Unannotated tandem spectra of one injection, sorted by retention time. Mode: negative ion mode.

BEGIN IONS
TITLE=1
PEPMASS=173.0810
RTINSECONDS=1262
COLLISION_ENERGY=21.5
173.0810 100
145.0342 4
129.0907 7
127.1120 5
116.9271 11
115.9193 11
111.0802 52
99.9241 11
87.0420 4
59.0124 7
END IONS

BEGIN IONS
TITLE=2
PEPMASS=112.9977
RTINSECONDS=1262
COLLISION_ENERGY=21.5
69.2271 3
68.9942 100
59.0487 1
END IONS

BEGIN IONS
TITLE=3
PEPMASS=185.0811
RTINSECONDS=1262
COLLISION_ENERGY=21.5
185.0811 36
156.8937 100
141.0907 42
140.8985 61
138.8898 7
125.0955 9
123.0796 6
97.0639 5
END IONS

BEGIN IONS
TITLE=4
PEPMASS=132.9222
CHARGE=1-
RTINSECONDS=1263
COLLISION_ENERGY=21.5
132.9221 19
116.9196 4
115.9193 100
100.9320 9
END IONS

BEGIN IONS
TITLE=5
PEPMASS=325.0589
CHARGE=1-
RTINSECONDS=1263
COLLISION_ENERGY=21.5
325.0587 100
163.0325 16
162.0246 29
161.0169 1
71.0371 1
END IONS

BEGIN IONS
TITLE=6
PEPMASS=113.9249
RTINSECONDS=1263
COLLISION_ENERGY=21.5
113.9249 100
97.9300 13
69.9976 62
68.9942 66
59.0488 2
57.0331 1
END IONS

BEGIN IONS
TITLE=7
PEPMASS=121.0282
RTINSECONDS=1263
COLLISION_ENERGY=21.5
121.0282 100
94.0285 4
82.0680 3
70.9704 12
END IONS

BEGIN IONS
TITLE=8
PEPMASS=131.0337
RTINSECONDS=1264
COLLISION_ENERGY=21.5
131.0336 14
113.9248 100
99.9244 28
87.0437 33
85.0644 14
END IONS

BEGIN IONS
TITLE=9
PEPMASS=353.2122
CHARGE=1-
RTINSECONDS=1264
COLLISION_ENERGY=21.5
353.2122 100
163.1279 2
137.1470 2
71.0020 6
70.9978 3
55.9801 2
END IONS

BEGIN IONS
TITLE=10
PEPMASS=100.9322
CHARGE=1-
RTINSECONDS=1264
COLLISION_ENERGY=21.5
100.9321 100
100.9246 27
100.8990 1
99.9243 28
END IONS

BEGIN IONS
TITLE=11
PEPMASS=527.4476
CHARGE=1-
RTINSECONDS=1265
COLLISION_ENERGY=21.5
527.4473 100
182.0123 1
80.9005 1
END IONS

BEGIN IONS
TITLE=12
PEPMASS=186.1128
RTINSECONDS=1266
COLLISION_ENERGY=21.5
186.1126 100
176.8702 3
158.8919 29
142.8970 16
141.9039 7
139.8884 4
125.0960 54
103.0497 2
88.9927 2
END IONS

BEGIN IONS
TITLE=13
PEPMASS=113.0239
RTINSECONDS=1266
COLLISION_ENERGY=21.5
68.9942 100
59.0488 1
END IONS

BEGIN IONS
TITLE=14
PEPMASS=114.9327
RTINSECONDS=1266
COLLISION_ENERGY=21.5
114.9327 100
101.1262 1
99.9243 66
97.9301 12
95.0170 1
68.9942 16
END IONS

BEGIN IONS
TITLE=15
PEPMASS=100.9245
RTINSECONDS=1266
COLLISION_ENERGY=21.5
100.9322 100
100.9246 28
100.8993 1
99.9243 30
END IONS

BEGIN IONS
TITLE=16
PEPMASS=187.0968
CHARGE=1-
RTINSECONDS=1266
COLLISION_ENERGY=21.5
187.0968 100
176.1587 2
162.0989 2
159.8928 38
158.8922 28
143.8976 27
143.0703 3
142.8969 20
141.1273 3
126.0990 3
125.0958 58
125.0595 2
116.9276 4
99.9245 3
59.0123 4
51.9975 2
END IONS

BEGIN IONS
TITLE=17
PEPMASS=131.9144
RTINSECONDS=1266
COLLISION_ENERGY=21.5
115.9193 100
100.9322 6
99.9242 6
END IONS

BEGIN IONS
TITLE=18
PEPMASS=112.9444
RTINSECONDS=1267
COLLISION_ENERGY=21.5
68.9942 100
59.0487 2
END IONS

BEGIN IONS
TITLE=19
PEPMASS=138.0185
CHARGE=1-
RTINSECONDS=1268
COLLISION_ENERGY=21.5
138.0184 100
108.0202 9
103.9470 2
100.0396 2
96.9586 2
59.9878 2
END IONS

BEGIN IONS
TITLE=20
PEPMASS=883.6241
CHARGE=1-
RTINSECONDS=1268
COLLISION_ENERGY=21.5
883.6240 100
855.6304 3
798.7944 1
645.3942 21
617.4010 1
407.1615 1
399.7690 1
389.1511 1
374.9283 1
333.1300 2
287.1223 39
287.0898 1
255.2326 2
164.1729 1
163.0326 18
162.0246 1
147.0556 5
98.9802 1
END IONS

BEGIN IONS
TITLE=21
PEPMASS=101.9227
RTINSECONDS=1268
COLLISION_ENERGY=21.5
101.9226 88
99.9243 100
57.9710 2
END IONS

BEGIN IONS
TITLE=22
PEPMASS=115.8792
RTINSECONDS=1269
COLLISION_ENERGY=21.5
115.8757 5
99.9243 100
END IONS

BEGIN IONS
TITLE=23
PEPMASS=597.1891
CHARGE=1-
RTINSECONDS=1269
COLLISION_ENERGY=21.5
395.6698 4
214.0993 3
158.9745 100
115.9194 44
112.9843 12
100.9321 16
END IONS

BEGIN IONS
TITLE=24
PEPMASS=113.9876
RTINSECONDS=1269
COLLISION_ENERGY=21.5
113.9876 19
97.9298 29
69.9976 90
68.9942 100
59.0485 2
57.0331 2
END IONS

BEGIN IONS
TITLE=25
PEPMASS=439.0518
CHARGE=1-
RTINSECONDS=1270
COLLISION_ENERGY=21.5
325.0589 100
179.7787 4
112.9842 86
68.9942 8
END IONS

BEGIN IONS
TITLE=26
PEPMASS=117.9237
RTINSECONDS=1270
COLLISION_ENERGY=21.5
117.9273 100
101.9228 3
100.9245 10
99.9243 59
68.9127 2
68.9085 9
END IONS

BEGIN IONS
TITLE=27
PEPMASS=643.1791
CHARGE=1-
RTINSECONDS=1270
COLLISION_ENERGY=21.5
625.8018 4
534.6818 3
158.9743 100
115.9193 49
100.9321 23
69.9748 32
END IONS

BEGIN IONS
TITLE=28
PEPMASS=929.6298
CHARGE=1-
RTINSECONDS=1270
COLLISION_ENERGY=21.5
891.4646 8
883.6224 100
842.6534 8
691.3797 8
684.4810 9
645.3922 8
594.6419 8
534.1929 7
287.1232 11
163.0322 16
109.9832 7
93.0759 7
65.8945 6
END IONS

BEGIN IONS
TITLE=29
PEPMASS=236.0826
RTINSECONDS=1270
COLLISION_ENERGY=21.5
236.0834 21
204.9393 17
203.9394 12
194.0360 9
190.9278 7
178.0401 100
176.0247 68
174.0089 25
145.9295 10
139.0075 6
135.9928 8
103.9187 25
91.9298 18
90.9322 8
90.9219 5
68.9829 6
END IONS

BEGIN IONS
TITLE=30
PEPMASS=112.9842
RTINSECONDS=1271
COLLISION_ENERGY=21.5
112.9843 10
68.9943 100
END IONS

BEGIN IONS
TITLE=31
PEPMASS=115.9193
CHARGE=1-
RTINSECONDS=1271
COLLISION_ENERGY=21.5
115.9194 100
99.9244 13
71.0031 1
70.9992 1
END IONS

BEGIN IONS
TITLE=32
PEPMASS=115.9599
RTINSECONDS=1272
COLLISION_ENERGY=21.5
115.9620 5
99.9243 100
END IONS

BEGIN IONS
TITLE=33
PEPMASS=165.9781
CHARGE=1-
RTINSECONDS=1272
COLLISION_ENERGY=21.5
165.9781 100
134.0060 1
57.9745 1
END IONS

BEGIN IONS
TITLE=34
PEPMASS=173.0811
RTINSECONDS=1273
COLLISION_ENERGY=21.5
173.0810 100
170.9830 4
129.8778 10
129.0903 4
127.1115 5
116.9271 13
115.9191 12
111.0801 56
109.0641 3
100.9741 3
99.9241 14
70.9385 12
70.9340 10
59.0122 10
END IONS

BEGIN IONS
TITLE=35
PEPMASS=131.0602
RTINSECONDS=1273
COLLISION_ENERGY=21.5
131.0603 100
113.9248 76
99.9244 19
98.9377 5
87.0436 12
85.0644 6
84.9199 2
54.9104 2
END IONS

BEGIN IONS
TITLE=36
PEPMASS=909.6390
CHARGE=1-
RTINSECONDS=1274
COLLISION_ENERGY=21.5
909.6389 100
881.6484 4
671.4147 14
645.3949 11
608.4362 2
351.1063 3
287.1227 30
199.9038 2
163.0325 22
147.0549 4
101.0738 5
END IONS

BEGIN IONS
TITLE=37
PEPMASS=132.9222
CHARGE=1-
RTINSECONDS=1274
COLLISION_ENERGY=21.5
132.9222 19
116.9196 4
115.9194 100
100.9322 9
END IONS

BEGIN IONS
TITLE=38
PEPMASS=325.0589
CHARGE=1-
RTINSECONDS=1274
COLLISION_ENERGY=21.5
325.0588 100
163.0325 15
162.0247 29
161.0163 1
END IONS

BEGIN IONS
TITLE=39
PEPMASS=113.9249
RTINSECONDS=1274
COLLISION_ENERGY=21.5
113.9249 100
103.9982 1
103.9554 1
97.9298 14
84.0961 1
70.9701 3
69.9976 42
68.9943 44
59.0486 2
57.0330 1
50.0673 1
END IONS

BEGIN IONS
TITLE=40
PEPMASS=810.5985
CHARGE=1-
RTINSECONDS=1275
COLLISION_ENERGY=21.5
810.6014 45
550.3862 7
532.3752 2
360.8443 1
353.3858 2
353.3425 32
335.2555 1
296.0017 1
277.2484 3
277.2398 2
277.2172 100
277.1862 3
219.0508 2
196.0364 2
158.9744 78
145.1193 1
115.9194 29
100.9321 13
90.0691 3
END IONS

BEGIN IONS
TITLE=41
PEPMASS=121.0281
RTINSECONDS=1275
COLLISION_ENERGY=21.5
121.0281 100
94.0283 5
72.8858 3
END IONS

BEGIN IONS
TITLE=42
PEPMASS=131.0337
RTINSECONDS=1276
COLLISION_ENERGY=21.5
131.0341 18
113.9249 100
113.0230 4
99.9245 28
98.9378 7
87.0436 30
85.0644 10
80.0704 4
71.0924 16
END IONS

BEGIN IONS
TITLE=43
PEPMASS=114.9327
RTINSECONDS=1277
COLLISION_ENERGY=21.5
114.9327 100
99.9243 63
97.9298 10
82.0630 1
80.8866 1
71.0487 1
68.9942 14
END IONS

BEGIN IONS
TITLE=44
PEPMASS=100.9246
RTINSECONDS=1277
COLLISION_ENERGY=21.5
101.0228 1
100.9321 100
100.9246 29
100.8994 1
99.9243 31
END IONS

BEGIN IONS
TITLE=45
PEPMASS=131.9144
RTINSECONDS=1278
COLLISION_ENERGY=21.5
115.9194 100
100.9322 6
99.9243 7
END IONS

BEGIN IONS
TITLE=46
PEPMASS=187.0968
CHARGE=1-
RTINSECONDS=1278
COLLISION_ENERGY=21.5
187.0968 100
159.8929 33
158.8921 27
143.8980 21
143.0707 2
142.8971 15
125.0959 52
125.0587 2
122.9024 2
115.9190 2
99.9241 4
79.0853 2
70.8815 5
70.8776 5
59.0123 2
END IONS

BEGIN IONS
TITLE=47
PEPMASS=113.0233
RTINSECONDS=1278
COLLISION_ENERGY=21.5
68.9942 100
59.0487 2
END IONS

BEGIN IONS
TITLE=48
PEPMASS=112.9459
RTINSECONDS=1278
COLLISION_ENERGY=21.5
68.9942 100
59.0487 1
END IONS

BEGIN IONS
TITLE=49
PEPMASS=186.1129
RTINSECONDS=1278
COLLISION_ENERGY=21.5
186.1126 100
158.8918 32
142.8970 21
125.0958 65
99.9243 4
71.0000 17
63.9235 3
END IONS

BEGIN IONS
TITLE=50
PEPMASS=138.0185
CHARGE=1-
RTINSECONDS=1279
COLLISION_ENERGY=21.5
138.0185 100
108.0201 12
94.0362 2
END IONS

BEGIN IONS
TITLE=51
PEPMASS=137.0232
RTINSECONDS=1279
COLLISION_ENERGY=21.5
137.0233 100
108.0202 14
93.0331 93
63.0297 6
57.0739 6
END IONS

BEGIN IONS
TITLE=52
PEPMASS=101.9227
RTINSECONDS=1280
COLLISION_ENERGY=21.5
101.9227 98
99.9243 100
END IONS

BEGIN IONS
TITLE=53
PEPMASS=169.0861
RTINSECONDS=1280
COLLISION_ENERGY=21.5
169.0862 62
126.0987 10
125.0959 100
125.0597 12
99.9611 8
97.0644 14
END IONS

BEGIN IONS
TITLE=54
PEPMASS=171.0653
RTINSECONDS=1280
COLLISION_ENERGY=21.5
171.0652 61
127.0751 100
126.9952 10
109.0643 13
85.9811 11
END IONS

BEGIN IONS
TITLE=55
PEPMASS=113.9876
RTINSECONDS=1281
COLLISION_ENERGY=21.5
113.9874 18
97.9299 32
81.8795 2
69.9976 85
68.9942 100
59.0487 5
57.0330 3
END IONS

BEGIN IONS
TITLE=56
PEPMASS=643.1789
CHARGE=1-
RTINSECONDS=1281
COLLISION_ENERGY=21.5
478.9708 3
373.7813 3
283.7997 3
219.8054 3
187.7725 2
158.9744 100
141.9366 3
115.9194 49
100.9322 20
68.9525 31
68.9483 46
END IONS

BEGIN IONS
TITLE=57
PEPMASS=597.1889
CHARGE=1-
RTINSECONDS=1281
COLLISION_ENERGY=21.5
392.9660 4
209.0636 3
158.9744 100
115.9194 40
112.9840 12
105.0668 3
100.9321 18
END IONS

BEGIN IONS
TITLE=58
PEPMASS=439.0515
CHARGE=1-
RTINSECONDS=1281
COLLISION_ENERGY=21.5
348.8772 7
325.0589 100
276.1892 7
234.9413 6
112.9842 95
68.9941 10
END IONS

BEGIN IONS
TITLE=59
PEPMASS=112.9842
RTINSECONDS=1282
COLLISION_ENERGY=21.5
112.9842 9
68.9943 100
59.0487 1
END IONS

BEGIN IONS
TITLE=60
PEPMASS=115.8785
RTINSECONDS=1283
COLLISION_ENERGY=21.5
115.8789 6
99.9243 100
END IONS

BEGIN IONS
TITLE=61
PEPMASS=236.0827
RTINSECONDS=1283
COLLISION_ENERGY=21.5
236.0830 22
204.9398 16
203.9393 11
178.0401 100
176.0244 93
174.0087 23
158.9648 8
135.9931 20
129.8468 8
107.9249 9
103.9189 34
91.9300 25
84.9889 7
52.9835 8
END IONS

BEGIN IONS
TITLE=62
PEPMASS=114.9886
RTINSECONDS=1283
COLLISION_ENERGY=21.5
114.9884 2
99.9244 100
97.9299 13
71.0485 1
71.0123 1
68.9943 14
52.0474 1
END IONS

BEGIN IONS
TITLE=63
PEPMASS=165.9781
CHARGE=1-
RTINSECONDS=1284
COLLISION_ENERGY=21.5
165.9780 100
134.0059 1
57.9745 1
END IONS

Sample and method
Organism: Solanum lycopersicum
Instrument: Thermo Q Exactive Plus Orbitrap
Material: roots
Strain: Moneymaker
Extract: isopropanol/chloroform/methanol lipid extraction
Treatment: control (no waterlogging)
Method: C30 reversed phase, negative mode
Data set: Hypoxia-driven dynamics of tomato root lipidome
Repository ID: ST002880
